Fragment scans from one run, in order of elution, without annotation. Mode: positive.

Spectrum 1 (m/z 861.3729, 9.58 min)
strong (>30%): 89.0598 119.0528 133.0856 147.0484 163.0785 207.1051 239.0960 857.6270 858.6310 859.6264
medium (5-30%): 103.0215 145.0711 149.0464 167.0541 177.1123 189.0965 191.0698 205.1263 225.0431 251.1310 299.0585 313.1630

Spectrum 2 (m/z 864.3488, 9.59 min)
strong (>30%): 864.3490
medium (5-30%): 119.0538 133.0875 145.0674 147.0470 155.0870 163.0803 189.0916 207.1047 225.0336 239.0938 251.1308 269.2469 283.2618 299.0643 300.0556 311.2924 357.1965 491.3257 811.5865 861.6241 862.6498

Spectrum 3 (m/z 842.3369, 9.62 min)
strong (>30%): 842.3336
medium (5-30%): 119.0498 133.0876 134.0894 147.0466 163.0778 167.0613 207.1058 239.0945 840.6236
weak (<5%): 87.0455 177.1100 234.1177 240.0922 249.1481 251.1306 299.0537 359.0281 531.2896 555.3188 601.2404 839.6139

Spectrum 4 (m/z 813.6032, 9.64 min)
strong (>30%): 813.5974
medium (5-30%): 89.0594 119.0527 133.0870 147.0470 163.0796 167.0510 173.1539 207.1037 225.0419 227.2001 261.1551 283.2627 289.1460 403.2577 417.2411 445.3151 501.2750 527.3052 531.3266 810.5580 811.5707

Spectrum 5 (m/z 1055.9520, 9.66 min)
strong (>30%): 207.1064 1054.4512 1055.9509
medium (5-30%): 89.0624 115.0759 119.0525 131.0685 133.0858 147.0470 148.0511 159.0999 163.0791 167.0565 177.1128 189.0940 233.1215 251.1307 253.1265 355.0703 1052.9683 1053.4736 1053.9762

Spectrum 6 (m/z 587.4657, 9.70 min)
strong (>30%): 331.2250
medium (5-30%): 193.1271 233.1163 261.1435 332.2281 587.4650
weak (<5%): 134.1034 145.1085 159.1295 194.1282 201.0251 243.0816 263.1599 277.1711 283.2636 284.2668 285.2783 303.1938 305.1867 333.2330 474.2592 585.4515

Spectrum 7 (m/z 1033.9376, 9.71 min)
strong (>30%): 133.0861 147.0482 1032.4375 1033.9351
medium (5-30%): 89.0603 115.0753 119.0534 159.1035 163.0808 177.1131 189.0929 207.1058 209.1108 233.1218 239.0944 249.1540 251.1320 299.0599 1030.4602 1030.9600 1031.4551 1031.9542

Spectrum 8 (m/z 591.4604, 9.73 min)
strong (>30%): 591.4611
medium (5-30%): 283.2635 589.4330 589.4802
weak (<5%): 97.1038 115.0765 133.0883 148.0863 161.0939 194.1281 233.1133 234.1104 243.1496 279.1571 280.1752 293.1522 303.1895 305.1762 319.2363 408.2559 543.3431 589.3573

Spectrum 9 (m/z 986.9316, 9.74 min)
strong (>30%): 89.0598 115.0756 119.0529 133.0874 147.0470 163.0781 177.1136 207.1048 208.1078 239.0969 251.1301 299.0645
medium (5-30%): 117.0912 120.0526 148.0491 159.1043 189.0948 191.0733 225.0435 233.1162 309.2793 984.6976

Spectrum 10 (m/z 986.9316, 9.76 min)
strong (>30%): 89.0608 119.0525 133.0859 145.0683 147.0473 159.1028 163.0787 177.1110 189.0926 207.1060 239.0971 251.1308 299.0604
medium (5-30%): 134.0883 167.0547 205.1277 209.1078 225.0418 233.1183 252.1323 469.2823 986.9370

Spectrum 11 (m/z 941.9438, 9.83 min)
strong (>30%): 89.0603 119.0526 133.0857 147.0478 163.0779 177.1130 207.1041 251.1314
medium (5-30%): 115.0754 145.0699 159.1018 165.0562 189.0930 221.1363 225.0413 233.1174 239.0937 252.1335 295.1561 299.0595 939.6838 941.9488

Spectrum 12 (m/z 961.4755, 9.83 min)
strong (>30%): 89.0608 119.0522 133.0859 147.0475 163.0779 177.1126 189.0937 207.1045 239.0937 251.1295
medium (5-30%): 134.0912 145.0668 159.1015 164.0827 167.0557 205.1251 221.1358 233.1207 249.1521 252.1321 299.0618 959.7001

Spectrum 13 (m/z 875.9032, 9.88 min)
strong (>30%): 89.0604 119.0527 133.0857 147.0479 163.0789 167.0547 189.0939 207.1051 239.0943 251.1311 299.0596
medium (5-30%): 120.0538 134.0895 145.0691 159.1031 168.0567 177.1128 225.0450 233.1184 300.0627 355.0712 873.6379

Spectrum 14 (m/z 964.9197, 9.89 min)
strong (>30%): 89.0608 119.0531 133.0862 147.0463 163.0787 177.1142 207.1042 239.0946 251.1288
medium (5-30%): 145.0675 165.0568 167.0568 189.0942 205.1234 221.1391 233.1205 240.0919 252.1322 283.1769 299.0617 469.2867 962.7004

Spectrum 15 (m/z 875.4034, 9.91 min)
strong (>30%): 89.0599 115.0754 119.0512 133.0871 145.0691 147.0467 163.0779 164.0791 167.0535 177.1131 207.1051 208.1076 239.0943 240.0958 251.1298 299.0612 873.6367
medium (5-30%): 159.1010 221.1343 233.1216 871.6396 872.5715

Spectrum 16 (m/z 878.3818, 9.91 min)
strong (>30%): 878.3809
medium (5-30%): 89.0600 119.0522 133.0849 145.0691 147.0470 163.0818 167.0549 177.1113 203.0999 207.1040 239.0931 240.0922 875.6539 876.6171 876.6434
weak (<5%): 87.0429 221.0851 251.1330 300.0554 303.0226 844.1124

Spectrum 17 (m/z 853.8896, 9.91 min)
strong (>30%): 89.0602 119.0531 133.0857 147.0478 163.0783 167.0534 177.1127 189.0943 207.1038 208.1089 225.0432 239.0935 251.1298 851.5788 851.6399
medium (5-30%): 145.0679 149.0457 165.0567 221.1369 226.0422 299.0580 851.5312

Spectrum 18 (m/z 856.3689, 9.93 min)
strong (>30%): 856.3680
medium (5-30%): 119.0515 163.0792 167.0566 207.1029
weak (<5%): 133.0871 134.0879 145.0704 147.0484 189.0964 208.1083 251.1301 252.1285 299.0687 309.1897 719.5748 853.6447

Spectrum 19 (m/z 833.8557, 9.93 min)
strong (>30%): 833.8555
medium (5-30%): 133.0851 145.0675 147.0475 167.0568 207.1044
weak (<5%): 119.0517 159.1020 163.0788 221.1388 226.9513 239.0942 241.0927 299.0610 831.6068

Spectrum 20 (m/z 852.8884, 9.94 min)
strong (>30%): 89.0614 103.0194 115.0763 119.0536 133.0857 145.0729 147.0473 163.0781 177.1115 207.1063 221.0900 239.0907 240.0976 251.1311 281.0555 299.0631 303.1718 313.1663 355.0727 736.9709 851.0049
medium (5-30%): 493.8113

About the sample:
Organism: Homo sapiens
Instrument: maXis
Preparation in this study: Skin sampled with 50% ethanol-soaked cotton swabs, extracted with 100% methanol, internal standards sulfamethizole and sulfachloropyridazine; reverse-phase C18 LC-MS, ESI positive, maXis Impact HD.
Material: face skin swab
Extract: methanol 100%
Time: clinic visit
Clinical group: transplant recipients, chronic illness
Side: Left
Treatment: immunosuppressant therapy after organ transplant
Method: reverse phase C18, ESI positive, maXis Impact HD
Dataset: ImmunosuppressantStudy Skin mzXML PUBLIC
